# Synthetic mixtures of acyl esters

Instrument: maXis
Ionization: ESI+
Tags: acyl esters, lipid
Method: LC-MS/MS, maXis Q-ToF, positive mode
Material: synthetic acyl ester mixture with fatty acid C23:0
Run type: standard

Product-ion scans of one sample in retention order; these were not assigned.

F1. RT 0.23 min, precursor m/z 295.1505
mz	intensity
154.977	69
155.980	19
156.974	100
157.970	12
158.969	8
159.962	10
172.989	99
173.989	19
174.951	5
174.985	61
175.989	7
176.983	8
190.961	7
214.981	19
216.979	20
217.971	5
218.972	13
228.122	8
232.993	33
234.988	30
235.993	5
236.983	31

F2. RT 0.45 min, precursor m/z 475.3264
mz	intensity
249.157	4
475.325	100

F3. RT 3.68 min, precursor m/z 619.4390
mz	intensity
245.933	5
289.941	11
290.928	7
292.924	4
311.948	4
331.953	12
351.963	10
353.958	7
393.971	16
395.961	5
411.976	4
413.978	14
415.972	12
455.983	23
457.977	7
475.993	16
477.989	44
540.005	100
541.011	7
558.019	29
602.023	5
619.440	67

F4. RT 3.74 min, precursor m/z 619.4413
mz	intensity
267.944	4
289.941	5
291.937	4
329.958	5
331.951	8
333.947	4
351.962	5
352.945	4
393.968	15
395.967	4
413.976	13
415.973	13
455.987	14
457.982	8
475.995	25
477.989	35
478.984	5
540.006	100
541.009	10
558.019	33
602.024	4
619.440	63

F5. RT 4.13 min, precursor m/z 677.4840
mz	intensity
385.307	7
639.527	4
677.480	100

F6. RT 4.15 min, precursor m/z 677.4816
mz	intensity
197.080	5
267.116	5
277.179	5
385.308	10
386.309	5
677.483	100

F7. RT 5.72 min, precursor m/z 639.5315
mz	intensity
151.073	5
181.084	6
193.082	5
209.077	5
223.095	6
295.151	6
299.198	10
313.167	5
323.145	6
327.143	5
385.307	100
386.309	29
637.401	6
637.454	4
639.530	24

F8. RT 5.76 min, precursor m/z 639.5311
mz	intensity
209.071	5
221.117	4
251.090	5
299.198	12
307.116	4
385.182	4
385.306	100
386.309	21
639.534	24

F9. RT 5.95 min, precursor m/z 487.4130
mz	intensity
209.088	6
487.414	100

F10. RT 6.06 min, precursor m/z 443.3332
mz	intensity
195.102	7
209.078	15
219.104	5
255.115	7
267.125	6
295.153	6
441.208	8
441.307	5
443.334	100

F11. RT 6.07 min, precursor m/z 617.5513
mz	intensity
163.073	10
181.085	25
197.079	10
223.094	11
235.129	10
251.124	15
269.932	11
289.943	10
331.952	22
351.958	13
393.969	16
395.962	12
413.978	22
415.973	18
455.985	20
457.983	13
475.993	17
477.988	46
540.005	100
558.014	38
615.461	15
617.559	64

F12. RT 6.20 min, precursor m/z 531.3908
mz	intensity
149.094	5
193.089	4
197.077	6
209.080	5
211.091	5
267.118	6
269.099	4
325.166	5
342.213	4
529.368	6
529.415	7
531.387	100
